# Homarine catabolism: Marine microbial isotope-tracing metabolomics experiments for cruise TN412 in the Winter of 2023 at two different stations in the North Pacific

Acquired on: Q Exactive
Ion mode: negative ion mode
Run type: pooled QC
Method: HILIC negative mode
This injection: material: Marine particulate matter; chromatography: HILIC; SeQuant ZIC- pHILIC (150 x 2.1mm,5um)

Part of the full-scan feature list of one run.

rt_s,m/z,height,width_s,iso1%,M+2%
358,66.009,3.5e5,7,-,-
358,100.039,1.2e5,6,-,-
358,136.947,8.6e4,30,-,-
358,138.030,6.5e4,4,-,-
358,143.035,6.4e4,13,-,-
358,115.050,5.8e4,5,-,-
358,110.024,5.3e4,12,-,-
358,94.004,5.2e4,4,-,-
359,109.941,1.5e5,38,-,-
359,136.941,5.1e4,13,-,-
360,61.017,2.3e5,24,-,-
362,204.089,8.0e4,13,-,-
364,93.033,3.7e5,78,-,-
364,367.882,1.6e5,17,-,-
364,152.038,6.6e4,16,-,-
364,138.940,5.7e4,21,-,-
365,824.726,5.5e4,16,-,-
367,139.937,1.6e5,26,-,-
367,61.011,4.6e4,8,-,-
370,91.039,1.9e5,15,-,-
370,473.283,4.5e4,38,-,-
371,65.997,3.5e5,12,-,-
371,67.029,2.2e5,11,-,-
371,97.040,1.9e5,22,-,-
371,84.044,1.4e5,6,-,-
371,137.046,7.8e4,5,-,-
371,115.050,5.7e4,9,-,-
371,164.057,5.2e4,26,-,-
371,96.044,5.1e4,34,-,-
372,330.011,5.5e4,21,-,-
372,94.003,5.3e4,6,-,-
373,230.105,7.0e4,29,-,-
374,135.055,1.4e5,29,-,-
374,117.045,8.2e4,44,-,-
375,239.140,6.4e4,18,-,-
376,214.080,1.5e5,79,-,-
376,164.082,9.3e4,40,-,-
377,144.060,1.4e5,23,-,-
377,61.027,6.6e4,37,-,-
378,143.057,8.5e4,17,-,-
